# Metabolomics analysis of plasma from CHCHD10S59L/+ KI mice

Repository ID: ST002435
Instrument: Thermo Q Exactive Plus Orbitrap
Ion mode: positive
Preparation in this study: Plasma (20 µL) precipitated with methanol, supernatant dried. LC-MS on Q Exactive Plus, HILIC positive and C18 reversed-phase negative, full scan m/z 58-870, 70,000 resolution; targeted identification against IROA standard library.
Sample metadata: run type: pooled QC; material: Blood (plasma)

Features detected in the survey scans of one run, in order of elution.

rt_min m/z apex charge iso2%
1.14 733.543 1.0e6 1 -
1.14 353.233 9.7e5 - -
1.14 128.063 9.6e5 - -
1.14 371.102 8.0e5 1 -
1.14 329.176 6.9e5 - -
1.14 143.086 6.0e5 - -
1.14 337.025 6.0e5 - -
1.14 363.182 5.9e5 - -
1.14 785.578 5.6e5 - -
1.14 576.468 5.2e5 - -
1.14 297.186 4.6e5 - -
1.14 273.258 4.2e5 - -
1.14 195.102 4.1e5 - -
1.15 682.366 1.3e6 1 -
1.15 640.518 8.1e5 1 -
1.15 717.548 8.1e5 1 -
1.15 375.218 7.1e5 - -
1.15 661.558 6.3e5 - -
1.15 223.064 6.0e5 - -
1.15 751.552 5.0e5 - -
1.15 381.192 5.0e5 - -
1.15 313.181 5.0e5 - -
1.16 365.197 1.6e6 - -
1.16 363.312 1.2e6 - -
1.16 430.289 9.1e5 1 -
1.16 395.244 8.0e5 - -
1.16 369.229 7.6e5 - -
1.16 488.327 5.7e5 - -
1.16 313.275 5.6e5 - -
1.16 657.343 5.1e5 - -
1.16 408.370 4.8e5 - -
1.16 389.197 4.4e5 - -
1.16 349.202 2.9e6 1 -
1.16 431.180 2.1e6 1 -
1.16 380.338 2.0e6 - -
1.16 484.307 1.9e6 - -
1.16 391.285 1.9e6 1 -
1.16 165.091 1.4e6 - -
1.16 544.364 1.4e6 1 -
1.16 513.287 1.0e6 - -
1.16 463.379 8.6e5 - -
1.16 735.556 7.1e5 - -
1.16 386.351 7.0e5 - -
1.16 425.306 5.9e5 - -
1.16 305.176 5.4e5 - -
1.16 403.234 5.2e5 - -
1.16 642.533 5.1e5 - -
1.16 626.481 5.0e5 - -
1.16 459.342 4.9e5 - -
1.16 614.481 4.6e5 - -
1.16 227.128 4.5e5 - -
1.16 606.480 4.2e5 - -
1.16 219.102 4.2e5 - -
1.17 460.296 2.0e6 1 -
1.17 172.116 1.5e6 - -
1.17 148.084 1.2e6 - -
1.17 435.396 6.9e5 - -
1.17 461.400 6.5e5 - -
1.17 281.248 5.8e5 - -
1.17 103.055 1.5e6 - -
1.17 326.233 1.3e6 - -
1.17 247.134 1.0e6 - -
1.17 187.149 6.0e5 - -
1.17 381.316 4.8e5 - -
1.18 169.086 1.9e6 - -
1.18 452.395 1.5e6 - -
1.18 259.206 7.9e5 - -
1.18 155.086 4.7e5 - -
1.18 217.123 1.8e6 - -
1.18 235.133 1.6e6 - -
1.18 478.463 1.4e6 - -
1.18 129.070 1.4e6 - -
1.18 187.097 1.1e6 - -
1.18 207.123 1.1e6 - -
1.18 129.091 9.9e5 - -
1.18 343.228 8.4e5 - -
1.18 201.164 7.8e5 - -
1.18 179.107 7.7e5 - -
1.18 500.302 7.6e5 - -
1.18 177.091 7.6e5 - -
1.18 139.076 6.8e5 - -
1.18 157.123 5.9e5 - -
1.18 364.205 5.7e5 - -
1.18 255.175 5.5e5 - -
1.19 422.401 3.0e6 1 -
1.19 252.160 2.9e6 - -
1.19 301.217 2.8e6 1 -
1.19 256.155 2.1e6 - -
1.19 307.227 1.9e6 - -
1.19 516.334 1.7e6 - -
1.19 238.144 1.6e6 - -
1.19 399.327 1.6e6 - -
1.19 327.232 1.6e6 - -
1.19 163.076 1.4e6 - -
1.19 221.118 1.2e6 - -
1.19 624.501 1.1e6 - -
1.19 203.107 9.8e5 - -
1.19 211.133 9.4e5 - -
1.19 233.227 9.1e5 - -
1.19 265.217 6.8e5 - -
1.19 263.201 6.7e5 - -
1.19 694.580 6.6e5 - -
1.19 251.238 6.6e5 - -
1.19 485.009 6.6e5 - -
1.19 234.149 6.5e5 - -
1.19 249.222 6.3e5 - -
1.19 481.260 6.3e5 - -
1.19 464.448 6.0e5 - -
1.19 201.128 6.0e5 - -
1.19 365.321 5.6e5 - -
1.19 285.222 5.3e5 - -
1.19 366.374 3.0e6 1 -
1.19 499.270 3.0e6 - -
1.19 368.390 2.9e6 - -
1.19 354.374 2.9e6 1 -
1.19 518.312 2.8e6 1 -
1.19 256.228 2.6e6 - -
1.19 325.238 2.5e6 - -
1.19 280.236 1.9e6 - -
1.19 454.390 1.8e6 - -
1.19 328.249 1.7e6 - -
1.19 638.517 1.5e6 1 -
1.19 333.171 1.4e6 - -
1.19 104.063 1.3e6 - -
1.19 341.212 1.2e6 - -
1.19 235.170 1.2e6 - -
1.19 543.345 1.1e6 - -
1.19 121.065 1.1e6 - -
1.19 289.217 1.0e6 - -
1.19 340.264 1.0e6 - -
1.19 415.322 9.3e5 - -
1.19 269.212 9.3e5 - -
1.19 321.243 9.2e5 - -
1.19 450.431 9.2e5 - -
1.19 305.248 8.7e5 - -
1.19 221.154 8.6e5 - -
1.19 508.109 8.3e5 - -
1.19 249.113 8.2e5 - -
1.19 213.149 8.1e5 - -
1.19 415.359 7.5e5 - -
1.19 167.107 7.5e5 - -
1.19 301.181 7.2e5 - -
1.19 395.223 7.1e5 - -
1.19 161.096 6.7e5 - -
1.19 229.123 6.6e5 - -
1.19 233.154 6.3e5 - -
1.19 241.196 6.3e5 - -
1.19 427.359 6.1e5 - -
1.19 509.505 5.9e5 - -
1.19 466.230 5.7e5 - -
1.19 392.390 5.5e5 - -
1.19 236.201 4.7e5 - -
1.19 251.128 4.7e5 - -
1.20 321.316 2.9e6 1 -
1.20 413.245 2.5e6 1 -
1.20 675.679 1.5e6 1 -
1.20 69.070 1.4e6 - -
1.20 359.223 1.3e6 - -
1.20 171.117 1.2e6 - -
1.20 217.159 1.0e6 - -
1.20 171.149 9.5e5 - -
1.20 308.231 7.9e5 - -
1.20 523.247 7.5e5 - -
1.20 297.059 7.5e5 - -
1.20 219.139 5.6e5 - -
1.20 293.176 4.4e5 - -
1.20 436.380 4.3e5 - -
1.20 227.165 2.8e6 - -
1.20 330.265 2.6e6 - -
1.20 242.176 2.4e6 - -
1.20 352.249 2.3e6 - -
1.20 224.165 2.0e6 - -
1.20 272.223 1.7e6 - -
1.20 251.201 1.5e6 - -
1.20 187.112 1.0e6 - -
1.20 379.249 9.5e5 - -
1.20 231.160 9.4e5 - -
1.20 392.244 8.7e5 - -
1.20 352.358 5.5e5 - -
1.20 652.495 4.9e5 - -
1.21 267.207 1.4e6 - -
1.21 366.228 1.1e6 - -
1.21 368.353 1.0e6 - -
1.21 137.060 7.0e5 - -
1.21 298.311 2.6e6 - -
1.21 380.353 1.8e6 - -
1.21 309.207 1.8e6 - -
1.21 207.138 1.6e6 - -
1.21 72.045 1.3e6 - -
1.21 180.175 1.3e6 - -
1.21 59.037 1.2e6 - -
1.21 250.144 1.2e6 - -
1.21 249.106 1.2e6 - -
1.21 399.148 1.1e6 - -
1.21 375.200 6.6e5 - -
1.21 197.154 6.6e5 - -
1.21 507.273 1.4e6 - -
1.21 593.599 1.4e6 - -
1.21 313.238 8.4e5 - -
1.22 408.385 1.8e6 - -
1.22 667.601 1.6e6 - -
1.22 194.162 1.3e6 - -
1.22 369.183 1.2e6 - -
1.22 296.295 1.2e6 - -
1.22 326.342 1.1e6 - -
1.22 225.149 1.1e6 - -
1.22 426.359 8.3e5 - -
1.22 245.175 2.9e6 - -
1.22 406.369 2.8e6 - -
1.22 335.295 2.7e6 - -
1.22 385.348 2.4e6 - -
1.22 520.510 2.3e6 - -
1.22 715.585 2.1e6 1 -
1.22 71.086 2.0e6 - -
1.22 85.065 2.0e6 - -
1.22 468.390 1.9e6 - -
1.22 71.050 1.6e6 - -
1.22 164.152 1.5e6 - -
1.22 407.303 1.4e6 - -
1.22 422.364 1.4e6 - -
1.22 417.338 1.4e6 - -
1.22 382.369 1.2e6 - -
1.22 95.050 1.1e6 - -
1.22 289.180 9.0e5 - -
1.22 92.058 6.2e5 - -
1.23 199.189 2.4e6 - -
1.23 97.065 2.3e6 - -
1.23 115.055 2.2e6 - -
1.23 72.045 2.1e6 - -
1.23 432.193 1.7e6 - -
1.23 240.097 1.4e6 - -
1.23 325.322 1.2e6 - -
1.23 110.097 9.7e5 - -
1.23 591.584 8.2e5 - -
1.23 326.306 3.0e6 - -
1.23 432.239 2.4e6 - -
1.23 100.076 2.4e6 - -
1.23 367.249 2.3e6 - -
1.23 368.244 1.8e6 - -
1.23 194.118 1.7e6 - -
1.23 209.191 1.6e6 - -
1.23 181.123 1.6e6 - -
1.23 249.170 1.5e6 - -
1.23 400.234 1.5e6 - -
1.23 99.081 1.3e6 - -
1.23 356.317 1.2e6 - -
1.23 281.905 9.6e5 - -
1.23 132.081 9.4e5 - -
1.23 151.076 9.3e5 - -
1.23 282.898 9.1e5 - -
1.23 113.060 7.0e5 - -
1.23 70.695 6.4e5 - -
1.24 270.280 2.8e6 - -
1.24 59.037 2.1e6 - -
1.24 384.239 2.0e6 - -
1.24 375.323 2.0e6 - -
1.24 351.254 1.6e6 - -
1.24 299.201 1.2e6 - -
1.24 468.370 8.4e5 - -
1.24 133.065 8.3e5 - -
1.24 85.102 7.9e5 - -
1.24 106.066 6.7e5 - -
1.24 192.139 2.8e6 - -
1.24 128.107 2.6e6 - -
1.24 350.306 2.6e6 - -
1.24 511.520 2.5e6 - -
1.24 80.050 2.2e6 - -
1.24 83.050 1.7e6 - -
1.24 143.107 1.7e6 - -
1.24 331.131 1.1e6 - -
1.24 59.036 1.1e6 - -
1.24 319.300 9.5e5 - -
1.25 370.333 2.8e6 - -
1.25 141.128 2.5e6 - -
1.25 353.270 2.3e6 - -
1.25 177.164 2.1e6 - -
1.25 165.164 1.8e6 - -
1.25 609.522 1.8e6 - -
1.25 716.451 1.6e6 - -
1.25 237.149 1.6e6 - -
1.25 179.180 1.5e6 - -
1.25 201.168 9.0e5 - -
1.25 350.328 2.5e6 - -
1.25 331.191 2.1e6 - -
1.25 740.754 1.8e6 - -
1.25 86.061 1.6e6 - -
1.25 328.285 1.4e6 - -
1.25 312.290 1.4e6 - -
1.25 255.160 1.4e6 - -
1.25 322.275 1.2e6 - -
1.25 207.175 1.0e6 - -
1.25 129.070 9.3e5 - -
1.25 327.310 9.2e5 - -
1.25 375.218 9.1e5 - -
1.25 74.061 8.6e5 - -
1.25 160.134 2.1e6 - -
1.25 224.202 2.0e6 - -
1.25 300.254 1.8e6 - -
1.25 487.311 1.7e6 - -
1.25 319.285 1.5e6 - -
1.25 348.291 1.2e6 - -
1.26 253.253 2.8e6 - -
1.26 333.301 2.8e6 - -
1.26 415.324 2.1e6 - -
1.26 308.296 2.0e6 - -
1.26 234.230 2.0e6 - -
1.26 682.447 1.9e6 - -
1.26 167.143 1.9e6 - -
1.26 111.117 1.8e6 - -
1.26 71.086 1.8e6 - -
1.26 373.202 1.8e6 - -
1.26 269.129 1.6e6 - -
1.26 225.197 1.3e6 - -
1.26 353.105 1.2e6 - -
1.26 151.097 9.6e5 - -
1.26 83.086 3.1e6 - -
1.26 281.239 1.8e6 - -
1.26 591.511 1.6e6 - -
1.26 342.265 1.6e6 - -
1.26 266.249 1.5e6 - -
1.26 461.276 1.5e6 - -
1.26 512.417 1.3e6 - -
1.26 369.265 1.2e6 - -
1.26 121.065 9.5e5 - -
1.27 249.106 2.3e6 - -
1.27 338.270 1.7e6 - -
1.27 326.270 1.2e6 - -
1.27 140.107 9.6e5 - -
1.27 265.217 1.8e6 - -
1.27 300.291 1.5e6 - -
1.27 225.222 1.2e6 - -
1.27 306.243 1.2e6 - -
1.27 219.211 1.1e6 - -
1.27 424.234 1.0e6 - -
1.27 189.164 8.3e5 - -
1.28 320.257 2.4e6 - -
1.28 408.369 1.7e6 - -
1.28 112.076 1.3e6 - -
1.28 391.343 1.0e6 - -
1.28 291.254 2.7e6 - -
1.28 607.506 1.5e6 - -
1.28 271.228 1.4e6 - -
1.28 244.215 1.3e6 - -
1.28 266.095 1.2e6 - -
1.28 517.321 1.2e6 - -
1.28 410.364 1.1e6 - -
1.28 187.149 1.1e6 - -
1.28 572.353 9.8e5 - -
1.28 605.490 9.5e5 - -
1.28 315.196 7.7e5 - -
1.29 252.079 2.6e6 - -
1.29 247.101 2.2e6 - -
1.29 146.060 2.1e6 - -
1.29 322.159 1.4e6 - -
1.29 508.459 9.8e5 - -
1.29 755.563 8.7e5 - -
1.29 209.055 8.5e5 - -
1.29 308.280 8.2e5 - -
1.29 207.102 7.3e5 - -
1.29 290.160 7.1e5 - -
1.29 327.302 6.3e5 - -
1.29 480.279 2.9e6 1 -
1.29 253.217 2.5e6 - -
1.29 132.102 2.3e6 - -
1.29 224.084 1.5e6 - -
1.29 235.206 1.4e6 - -
1.29 291.217 1.3e6 - -
1.29 387.181 1.3e6 - -
1.29 348.151 1.2e6 - -
1.29 508.328 1.1e6 - -
1.29 257.191 8.9e5 - -
1.29 217.196 8.8e5 - -
1.29 308.259 8.6e5 - -
1.29 255.113 8.0e5 - -
1.29 149.024 6.7e5 - -
1.29 363.311 2.9e6 - -
1.29 498.290 2.9e6 1 -
1.29 343.333 1.4e6 - -
1.29 209.073 1.2e6 - -
1.29 437.412 1.2e6 - -
1.29 483.380 1.2e6 - -
1.29 125.016 1.0e6 - -
1.29 403.216 9.8e5 - -
1.29 99.081 9.6e5 - -
1.29 409.332 9.6e5 - -
1.29 291.156 8.8e5 - -
1.29 441.322 8.6e5 - -
1.29 368.280 8.0e5 - -
1.29 116.053 6.9e5 - -
1.29 359.256 6.6e5 - -
1.30 210.186 2.4e6 - -
1.30 272.259 2.1e6 - -
1.30 191.180 1.9e6 - -
1.30 219.175 1.7e6 - -
1.30 253.144 1.4e6 - -
1.30 236.201 1.4e6 - -
1.30 405.192 1.2e6 - -
1.30 375.156 1.2e6 - -
1.30 367.213 1.1e6 - -
1.30 354.265 1.0e6 - -
